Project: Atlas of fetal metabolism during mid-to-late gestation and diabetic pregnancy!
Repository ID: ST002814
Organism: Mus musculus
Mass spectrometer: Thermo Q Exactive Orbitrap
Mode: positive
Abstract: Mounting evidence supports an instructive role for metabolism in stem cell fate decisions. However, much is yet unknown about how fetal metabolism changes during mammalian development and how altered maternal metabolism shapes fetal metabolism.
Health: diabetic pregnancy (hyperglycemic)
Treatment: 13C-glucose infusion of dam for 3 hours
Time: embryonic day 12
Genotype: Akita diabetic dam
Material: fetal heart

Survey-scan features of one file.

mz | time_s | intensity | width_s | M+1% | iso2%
733.1054 | 619 | 8.0e4 | 20 | 27 | 18
134.9661 | 619 | 6.9e4 | 16 | - | -
612.1251 | 619 | 6.7e4 | 17 | - | -
301.1510 | 619 | 3.4e4 | 17 | - | -
755.0922 | 619 | 2.9e4 | 23 | - | -
212.1353 | 619 | 2.9e4 | 81 | - | -
204.1468 | 619 | 2.8e4 | 20 | - | -
173.1279 | 619 | 2.0e4 | 17 | - | -
634.1069 | 619 | 1.7e4 | 10 | - | -
104.1913 | 619 | 1.5e4 | 27 | - | -
191.0656 | 619 | 1.0e4 | 30 | - | -
217.0061 | 619 | 9.9e3 | 23 | - | -
746.0943 | 619 | 9.3e3 | 13 | - | -
353.2055 | 619 | 8.9e3 | 27 | - | -
164.0913 | 619 | 7.9e3 | 152 | - | -
299.2569 | 619 | 6.4e3 | 72 | - | -
711.1238 | 622 | 1.5e5 | 17 | 26 | 14
263.0862 | 622 | 4.9e4 | 17 | - | -
104.0950 | 625 | 2.1e5 | 13 | 6 | -
104.1107 | 625 | 1.5e5 | 27 | - | -
104.0917 | 625 | 6.5e4 | 13 | - | -
148.0963 | 625 | 2.3e4 | 47 | - | -
831.0724 | 625 | 1.9e4 | 13 | - | -
87.0556 | 625 | 5.9e3 | 20 | - | -
137.9827 | 629 | 8.8e4 | 17 | - | -
88.0760 | 629 | 7.3e4 | 148 | - | -
257.9313 | 629 | 6.4e4 | 17 | - | -
252.9760 | 629 | 6.0e4 | 17 | - | -
133.0274 | 629 | 4.1e4 | 13 | - | -
248.0754 | 629 | 3.3e4 | 16 | - | -
248.0207 | 629 | 3.0e4 | 13 | - | -
240.9048 | 629 | 2.4e4 | 17 | - | -
249.0706 | 629 | 1.9e4 | 16 | - | -
206.1514 | 629 | 9.6e3 | 20 | - | -
397.1007 | 629 | 7.6e3 | 17 | - | -
290.0714 | 629 | 6.0e3 | 13 | - | -
142.9381 | 632 | 1.8e5 | 27 | - | -
104.0955 | 632 | 1.3e5 | 13 | 9 | -
262.8868 | 632 | 7.2e4 | 20 | - | -
104.1342 | 632 | 6.5e4 | 17 | - | -
104.0976 | 632 | 5.7e4 | 20 | - | -
104.1128 | 632 | 5.0e4 | 23 | - | -
158.9119 | 632 | 2.5e4 | 27 | - | -
260.0003 | 632 | 2.4e4 | 24 | - | -
274.0310 | 632 | 2.1e4 | 17 | - | -
473.9730 | 632 | 1.8e4 | 17 | - | -
244.0226 | 632 | 1.6e4 | 24 | - | -
278.8606 | 632 | 1.5e4 | 20 | - | -
198.9427 | 632 | 1.4e4 | 34 | - | -
176.9609 | 632 | 1.4e4 | 34 | - | -
616.1743 | 632 | 1.2e4 | 185 | - | -
382.8350 | 632 | 1.2e4 | 17 | - | -
202.9966 | 632 | 1.1e4 | 17 | - | -
316.9502 | 632 | 7.2e3 | 20 | - | -
254.0647 | 632 | 7.1e3 | 17 | - | -
318.8913 | 632 | 6.9e3 | 24 | - | -
190.9709 | 632 | 6.0e3 | 13 | - | -
104.1181 | 635 | 1.6e5 | 20 | 6 | 20
354.0245 | 635 | 3.7e4 | 30 | - | -
183.9645 | 635 | 3.4e4 | 30 | - | -
117.1021 | 635 | 3.0e4 | 30 | - | -
218.9740 | 635 | 1.5e4 | 24 | - | -
240.9558 | 635 | 1.3e4 | 23 | - | -
240.9144 | 635 | 1.1e4 | 23 | - | -
284.8685 | 635 | 1.1e4 | 20 | - | -
144.9339 | 635 | 8.5e3 | 17 | - | -
529.9810 | 635 | 6.1e3 | 30 | - | -
148.0793 | 635 | 5.0e3 | 20 | - | -
164.9199 | 639 | 5.9e4 | 27 | - | -
224.9780 | 639 | 1.8e4 | 23 | - | -
204.9122 | 639 | 1.2e4 | 17 | - | -
239.9215 | 639 | 1.2e4 | 20 | - | -
223.9441 | 639 | 9.1e3 | 17 | - | -
284.8781 | 639 | 6.3e3 | 13 | - | -
119.0851 | 639 | 4.5e3 | 17 | - | -
265.1107 | 642 | 1.9e4 | 31 | - | -
262.8962 | 642 | 1.9e4 | 24 | - | -
212.0727 | 642 | 1.7e4 | 62 | - | -
180.8938 | 642 | 9.5e3 | 27 | - | -
356.0741 | 642 | 7.3e3 | 13 | - | -
94.0654 | 642 | 6.3e3 | 109 | - | -
208.1539 | 642 | 5.3e3 | 24 | - | -
144.1127 | 642 | 5.0e3 | 13 | - | -
118.0502 | 642 | 4.8e3 | 34 | - | -
284.1955 | 642 | 4.6e3 | 17 | - | -
606.0819 | 646 | 5.8e4 | 17 | 34 | 27
205.1289 | 646 | 1.7e4 | 17 | - | -
612.1021 | 646 | 1.3e4 | 17 | - | -
609.0923 | 646 | 1.2e4 | 17 | - | -
460.1000 | 646 | 9.0e3 | 34 | - | -
215.0153 | 646 | 8.7e3 | 17 | - | -
274.1749 | 646 | 7.4e3 | 17 | - | -
277.0937 | 646 | 7.3e3 | 20 | - | -
502.0000 | 646 | 7.0e3 | 24 | - | -
368.0395 | 646 | 5.3e3 | 17 | - | -
149.0592 | 646 | 5.2e3 | 27 | - | -
214.9702 | 646 | 4.4e3 | 31 | - | -
628.0646 | 649 | 1.7e4 | 14 | - | -
160.1075 | 649 | 1.5e4 | 44 | - | -
264.0705 | 649 | 8.4e3 | 14 | - | -
